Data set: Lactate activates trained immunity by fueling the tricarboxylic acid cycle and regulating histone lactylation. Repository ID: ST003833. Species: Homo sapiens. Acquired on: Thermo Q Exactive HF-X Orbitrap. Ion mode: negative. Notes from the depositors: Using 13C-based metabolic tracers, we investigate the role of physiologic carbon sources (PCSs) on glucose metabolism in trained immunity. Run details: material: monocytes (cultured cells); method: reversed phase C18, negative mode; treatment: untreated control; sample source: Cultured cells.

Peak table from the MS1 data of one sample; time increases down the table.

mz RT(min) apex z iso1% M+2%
1013.7531 8.76 3.2e3 - - -
702.5574 8.76 1.8e3 1 67 -
882.4848 8.76 1.5e3 - - -
973.5278 8.76 1.5e3 - - -
771.1681 8.76 1.4e3 - - -
892.5775 8.76 1.4e3 - - -
987.4928 8.77 1.7e3 - - -
841.4811 8.77 1.6e3 - - -
979.5318 8.77 1.4e3 - - -
703.3345 8.77 1.4e3 - - -
682.3001 8.77 1.2e3 - - -
671.1682 8.77 1.1e3 - - -
696.9275 8.77 1.1e3 - - -
811.5749 8.77 1.6e3 - - -
792.3964 8.77 1.6e3 - - -
648.5347 8.77 1.6e3 - - -
863.4510 8.77 1.3e3 - - -
704.1829 8.77 1.1e3 - - -
798.1618 8.77 8.6e2 - - -
989.5612 8.78 2.6e3 - - -
666.5115 8.78 2.1e3 - - -
755.2818 8.78 2.0e3 - - -
681.3068 8.78 1.6e3 - - -
834.4945 8.78 1.4e3 - - -
707.5373 8.78 1.3e3 - - -
673.3220 8.79 8.2e3 - - -
665.5152 8.79 3.0e3 - - -
1039.7858 8.79 2.5e3 - - -
1041.7858 8.79 1.9e3 - - -
746.4690 8.79 1.8e3 - - -
834.2119 8.79 1.7e3 - - -
965.7199 8.79 1.6e3 - - -
873.5188 8.79 1.5e3 - - -
659.1645 8.79 1.2e3 - - -
853.4301 8.79 2.3e3 1 52 -
878.5989 8.79 1.6e3 - - -
699.2389 8.79 1.5e3 - - -
737.5169 8.79 9.0e2 - - -
740.3059 8.80 6.1e3 1 34 23
661.3350 8.80 2.4e3 - - -
720.2171 8.80 1.7e3 - - -
968.7911 8.80 1.4e3 - - -
742.2233 8.80 1.2e3 - - -
819.5231 8.80 1.0e3 - - -
718.3000 8.81 4.1e3 - - -
707.5632 8.81 3.9e3 - - -
808.2944 8.81 3.1e3 - - -
1005.8080 8.81 2.2e3 - - -
772.5023 8.81 1.3e3 - - -
652.2283 8.81 1.2e3 - - -
693.5014 8.81 1.1e3 - - -
664.3501 8.81 1.1e3 - - -
828.2234 8.81 1.1e3 - - -
672.3186 8.82 2.2e4 - - -
712.3130 8.82 1.6e4 1 35 10
744.2401 8.82 9.4e3 - - -
692.2481 8.82 7.3e3 1 47 -
657.5168 8.82 4.9e3 1 42 -
760.2371 8.82 2.8e3 - - -
880.5408 8.82 2.3e3 - - -
766.3131 8.82 2.2e3 - - -
720.2408 8.82 1.8e3 - - -
986.5415 8.82 1.8e3 - - -
677.1790 8.82 1.8e3 - - -
699.1808 8.82 1.5e3 - - -
702.2849 8.82 1.4e3 - - -
714.2300 8.82 1.1e3 - - -
649.2138 8.82 1.1e3 - - -
657.5016 8.82 9.0e2 - - -
667.5012 8.82 2.0e4 1 42 -
780.3015 8.82 8.7e3 1 30 -
727.4694 8.82 8.5e3 1 34 -
832.2938 8.82 7.7e3 - - -
745.4792 8.82 5.8e3 1 44 -
698.2354 8.82 5.7e3 - - -
666.2228 8.82 4.4e3 1 39 -
741.4850 8.82 4.4e3 1 38 -
848.2904 8.82 4.1e3 - - -
675.4890 8.82 4.0e3 1 59 -
652.2519 8.82 3.7e3 - - -
971.7448 8.82 3.1e3 1 66 -
822.2652 8.82 2.2e3 - - -
867.5661 8.82 2.1e3 - - -
989.7546 8.82 1.9e3 - - -
750.2395 8.82 1.7e3 - - -
648.3559 8.82 1.6e3 - - -
981.7694 8.82 1.6e3 - - -
1046.7676 8.82 1.6e3 - - -
662.1838 8.82 1.5e3 - - -
708.2736 8.82 1.3e3 - - -
751.1769 8.82 1.2e3 - - -
839.2551 8.82 1.2e3 - - -
711.0973 8.82 8.0e2 - - -
655.1915 8.83 9.9e3 1 41 -
686.2899 8.83 5.7e3 1 33 31
723.1802 8.83 4.4e3 1 65 -
766.2243 8.83 2.9e3 1 33 -
650.4938 8.83 2.8e3 - - -
734.2116 8.83 2.5e3 1 63 -
963.7588 8.83 2.2e3 1 97 -
730.5577 8.83 2.2e3 - - -
664.0840 8.83 1.9e3 - - -
689.5065 8.83 1.8e3 - - -
707.4997 8.83 1.6e3 - - -
886.2135 8.83 1.6e3 - - -
662.2880 8.83 1.6e3 - - -
817.1410 8.83 1.5e3 - - -
681.4851 8.83 1.5e3 - - -
671.1855 8.83 1.5e3 - - -
775.5162 8.83 1.4e3 - - -
774.4952 8.83 1.1e3 - - -
672.5345 8.83 1.1e3 - - -
778.5114 8.83 1.1e3 - - -
676.2536 8.84 2.1e4 1 34 11
900.2822 8.84 3.0e3 - - -
643.1087 8.84 2.5e3 - - -
644.9640 8.84 2.5e3 - - -
908.5105 8.84 2.3e3 - - -
951.4673 8.84 1.8e3 - - -
660.2260 8.84 1.5e3 - - -
876.5474 8.84 1.5e3 - - -
719.3040 8.84 1.4e3 - - -
810.5339 8.84 1.3e3 - - -
764.3071 8.84 2.7e4 1 33 -
703.4693 8.84 1.5e4 1 44 -
717.4850 8.84 5.2e3 1 67 -
653.4847 8.84 5.2e3 1 36 -
939.7568 8.84 5.1e3 1 74 -
754.2783 8.84 4.5e3 - - -
1045.5439 8.84 2.6e3 - - -
827.5195 8.84 2.1e3 1 41 -
671.4570 8.84 2.0e3 - - -
892.5777 8.84 1.9e3 - - -
730.1728 8.84 1.9e3 - - -
725.4162 8.84 1.8e3 - - -
685.5154 8.84 1.8e3 - - -
710.4569 8.84 1.6e3 - - -
718.5407 8.84 1.5e3 - - -
974.5700 8.84 1.5e3 - - -
678.1813 8.84 1.5e3 - - -
1032.5357 8.84 1.5e3 - - -
685.5489 8.84 1.5e3 - - -
641.2502 8.84 1.2e3 - - -
723.5507 8.84 1.2e3 - - -
874.4910 8.84 1.1e3 - - -
668.2207 8.84 1.1e3 - - -
669.4965 8.85 4.1e3 1 55 -
745.2437 8.85 4.0e3 - - -
812.2290 8.85 3.8e3 1 46 -
833.2975 8.85 2.8e3 - - -
967.7893 8.85 2.2e3 - - -
649.3221 8.85 2.0e3 - - -
771.1697 8.85 1.8e3 - - -
786.2890 8.85 1.7e3 - - -
982.7729 8.85 1.5e3 - - -
950.5337 8.85 1.5e3 - - -
972.4987 8.85 1.5e3 - - -
891.6017 8.85 1.3e3 - - -
749.1885 8.85 1.3e3 - - -
802.2007 8.85 1.2e3 - - -
641.4862 8.85 1.1e3 - - -
939.7205 8.86 2.6e3 - - -
705.3331 8.86 2.5e3 - - -
760.4972 8.86 2.5e3 - - -
731.4996 8.86 1.9e3 - - -
798.1615 8.86 1.5e3 - - -
985.8001 8.86 1.2e3 - - -
832.4798 8.86 1.1e3 - - -
1006.8114 8.87 1.4e3 - - -
682.1688 8.87 1.3e3 - - -
965.7192 8.87 1.2e3 - - -
661.2795 8.87 3.2e3 - - -
703.1810 8.87 2.9e3 - - -
665.5153 8.87 2.4e3 - - -
941.7942 8.87 2.2e3 - - -
695.3047 8.87 1.2e3 - - -
677.5043 8.88 3.6e3 - - -
940.7261 8.88 2.0e3 - - -
819.5238 8.88 1.9e3 - - -
766.5265 8.88 1.7e3 - - -
1041.5524 8.88 1.5e3 - - -
777.5146 8.88 1.4e3 - - -
824.5515 8.88 1.1e3 - - -
924.7290 8.89 2.7e3 - - -
659.4785 8.89 2.2e3 - - -
722.5178 8.89 1.9e3 - - -
743.5000 8.89 1.7e3 - - -
795.4447 8.89 1.6e3 - - -
765.5255 8.89 1.5e3 - - -
714.5262 8.89 1.5e3 - - -
650.3327 8.89 1.4e3 - - -
721.5527 8.89 1.3e3 - - -
747.5521 8.89 1.3e3 - - -
921.4168 8.89 1.3e3 - - -
873.4490 8.89 1.2e3 - - -
651.4511 8.89 1.1e3 - - -
733.5523 8.89 9.9e2 - - -
729.4848 8.89 4.4e3 1 43 -
704.4359 8.89 3.0e3 - - -
713.4536 8.89 2.6e3 - - -
773.4925 8.89 2.1e3 - - -
669.4611 8.89 1.7e3 - - -
830.4969 8.89 1.5e3 - - -
778.5657 8.89 1.2e3 - - -
687.4383 8.90 6.2e3 1 46 -
695.5461 8.90 2.7e3 - - -
709.2810 8.90 2.2e3 - - -
749.5385 8.90 2.2e3 - - -
765.4857 8.90 1.6e3 - - -
718.4513 8.90 1.4e3 - - -
677.4549 8.91 1.0e4 1 49 -
939.7382 8.91 5.8e3 1 47 -
691.4697 8.91 4.9e3 1 40 -
913.7419 8.91 4.4e3 1 60 -
687.3522 8.91 2.8e3 - - -
984.5216 8.91 1.8e3 - - -
737.5186 8.91 1.5e3 - - -
891.6022 8.91 1.5e3 - - -
717.5005 8.91 1.4e3 - - -
767.5494 8.91 1.0e3 - - -
673.4920 8.91 7.0e3 1 42 -
938.7420 8.91 2.2e3 - - -
643.4823 8.91 1.7e3 - - -
675.4054 8.92 1.5e4 1 40 13
911.6929 8.92 8.3e3 1 69 -
751.4708 8.92 3.6e3 1 60 -
828.4157 8.92 2.3e3 - - -
818.5354 8.92 1.9e3 - - -
739.5372 8.92 1.2e3 - - -
651.3562 8.93 1.2e4 1 30 -
679.4221 8.93 1.1e4 1 35 -
659.4327 8.93 1.0e4 1 46 -
667.5177 8.93 9.8e3 1 32 -
649.4907 8.93 8.2e3 - - -
946.5504 8.93 6.7e3 1 54 -
657.1505 8.93 6.6e3 - - -
653.4051 8.93 5.7e3 1 59 -
719.3447 8.93 5.0e3 1 39 -
680.3031 8.93 5.0e3 1 48 50
701.5180 8.93 4.7e3 - - -
689.4210 8.93 4.4e3 1 44 -
1014.5363 8.93 4.0e3 1 47 -
755.3829 8.93 3.9e3 - - -
923.7261 8.93 3.8e3 - - -
747.4090 8.93 3.5e3 1 57 -
874.4921 8.93 3.5e3 1 40 -
727.4862 8.93 3.4e3 - - -
721.3936 8.93 3.3e3 - - -
727.4214 8.93 3.2e3 - - -
657.4804 8.93 3.0e3 - - -
666.5219 8.93 3.0e3 - - -
703.1581 8.93 2.8e3 - - -
922.5483 8.93 2.7e3 - - -
1012.6951 8.93 2.6e3 - - -
803.3453 8.93 2.6e3 - - -
728.4719 8.93 2.2e3 - - -
990.5370 8.93 2.1e3 - - -
953.5159 8.93 2.1e3 1 84 -
741.3250 8.93 2.0e3 - - -
679.3864 8.93 2.0e3 - - -
673.3371 8.93 1.9e3 - - -
944.7787 8.93 1.9e3 - - -
994.4714 8.93 1.7e3 - - -
848.4826 8.93 1.6e3 - - -
725.1395 8.93 1.6e3 - - -
741.1341 8.93 1.2e3 - - -
719.5006 8.94 2.8e4 1 49 13
941.7745 8.94 2.1e4 1 74 26
817.4142 8.94 1.3e4 1 49 17
771.4084 8.94 1.3e4 1 48 -
878.5620 8.94 9.3e3 1 55 -
645.3859 8.94 9.1e3 1 48 -
858.4976 8.94 7.6e3 1 44 -
641.4858 8.94 5.6e3 1 58 -
667.1059 8.94 5.2e3 - - -
885.4025 8.94 4.9e3 1 52 -
926.4843 8.94 4.6e3 1 41 -
854.5624 8.94 4.2e3 1 43 -
682.5325 8.94 3.3e3 - - -
643.5016 8.94 3.3e3 1 50 -
955.7899 8.94 3.1e3 1 91 -
698.4280 8.94 3.1e3 - - -
907.3831 8.94 3.0e3 - - -
853.2733 8.94 2.9e3 1 49 -
735.0945 8.94 2.4e3 - - -
818.5046 8.94 2.3e3 - - -
679.4617 8.94 2.1e3 - - -
766.4171 8.94 1.8e3 - - -
869.4070 8.94 1.6e3 - - -
671.4073 8.94 1.3e4 1 47 34
931.6680 8.94 1.2e4 1 64 -
703.4189 8.94 1.2e4 1 35 -
655.4618 8.94 1.1e4 1 57 -
999.6565 8.94 9.4e3 1 68 -
739.3957 8.94 8.4e3 1 32 46
997.8028 8.94 6.4e3 1 74 -
839.3970 8.94 6.0e3 1 56 -
713.4707 8.94 4.7e3 1 63 -
667.3682 8.94 3.7e3 - - -
735.3566 8.94 3.6e3 - - -
968.7743 8.94 3.3e3 - - -
745.4323 8.94 3.1e3 1 37 -
948.7642 8.94 2.9e3 - - -
733.5158 8.94 2.8e3 - - -
849.3520 8.94 2.6e3 - - -
1022.6416 8.94 2.5e3 - - -
1021.6369 8.94 2.4e3 - - -
708.4846 8.94 2.3e3 - - -
781.3633 8.94 2.3e3 - - -
655.5376 8.94 2.2e3 - - -
833.3806 8.94 2.2e3 - - -
665.4626 8.94 2.2e3 - - -
809.3817 8.94 2.1e3 - - -
741.5942 8.94 1.9e3 - - -
702.3313 8.94 1.7e3 - - -
813.4208 8.94 1.6e3 - - -
949.7611 8.95 1.0e4 1 69 34
683.3632 8.95 7.6e3 1 51 -
677.4445 8.95 7.5e3 - - -
707.4099 8.95 5.9e3 1 43 -
751.3517 8.95 4.8e3 1 37 -
673.4741 8.95 4.5e3 1 56 -
807.3845 8.95 4.3e3 - - -
1013.6967 8.95 3.9e3 - - -
641.5220 8.95 3.4e3 1 51 -
713.3747 8.95 3.4e3 - - -
761.3787 8.95 3.3e3 - - -
773.4740 8.95 3.2e3 - - -
933.5932 8.95 2.4e3 - - -
979.6688 8.95 2.3e3 - - -
819.3378 8.95 2.0e3 - - -
743.4076 8.95 1.9e3 - - -
811.3965 8.95 1.9e3 - - -
915.4114 8.95 1.7e3 - - -
704.5084 8.95 1.6e3 - - -
720.4120 8.95 1.5e3 - - -
793.3899 8.95 3.5e3 - - -
943.6998 8.95 3.2e3 1 68 -
829.3658 8.95 2.1e3 - - -
863.4458 8.95 1.9e3 - - -
687.1629 8.95 1.9e3 - - -
697.1426 8.95 1.8e3 - - -
836.5151 8.95 1.3e3 - - -
651.1337 8.95 1.2e3 - - -
823.5559 8.95 1.1e3 - - -
729.4382 8.96 1.3e4 1 43 -
797.4261 8.96 6.8e3 1 50 -
769.4813 8.96 4.2e3 1 34 -
837.5558 8.96 2.6e3 - - -
865.4146 8.96 2.6e3 - - -
693.3889 8.96 2.4e3 - - -
999.8109 8.96 1.7e3 - - -
705.4392 8.97 5.2e3 1 49 -
719.4087 8.97 3.2e3 - - -
819.4096 8.97 2.3e3 - - -
643.4021 8.97 2.1e3 - - -
663.3742 8.97 4.0e3 - - -
692.5078 8.97 3.2e3 - - -
896.4648 8.97 2.0e3 - - -
715.1093 8.97 1.7e3 - - -
916.9582 8.98 3.3e3 2 75 -
804.4417 8.98 2.9e3 - - -
835.5372 8.98 1.9e3 - - -
660.3019 8.98 1.9e3 - - -
698.3353 8.98 1.7e3 - - -
876.5771 8.98 1.7e3 - - -
911.5445 8.99 1.7e3 - - -
939.7568 8.99 1.6e3 - - -
781.1253 9.00 1.4e3 - - -
733.4033 9.00 4.5e3 1 53 -
642.3086 9.00 4.4e3 - - -
687.4562 9.00 4.0e3 - - -
731.4821 9.00 3.1e3 - - -
745.2438 9.00 2.3e3 - - -
698.2351 9.00 2.2e3 - - -
685.5161 9.00 2.2e3 - - -
723.1804 9.00 2.1e3 - - -
795.4452 9.00 1.9e3 - - -
751.1591 9.00 1.8e3 - - -
683.4345 9.00 1.6e3 - - -
680.5019 9.00 1.4e3 - - -
697.3214 9.01 1.1e4 - - -
653.4526 9.01 9.9e3 1 43 -
832.2934 9.01 5.7e3 1 42 -
655.1913 9.01 4.0e3 - - -
812.2288 9.01 2.2e3 - - -
982.8064 9.01 1.6e3 - - -
1046.7674 9.01 1.5e3 - - -
1020.4992 9.01 1.4e3 - - -
659.5147 9.01 1.3e3 - - -
915.7385 9.02 6.5e3 - - -
667.4680 9.02 6.1e3 1 33 -
666.2229 9.02 2.9e3 - - -
677.4069 9.02 1.8e3 - - -
784.5380 9.02 1.1e3 - - -
764.3069 9.03 1.6e4 1 35 -
676.2535 9.03 1.3e4 1 39 -
645.3195 9.03 2.1e3 - - -
678.5297 9.03 2.0e3 - - -
900.2822 9.03 1.9e3 - - -
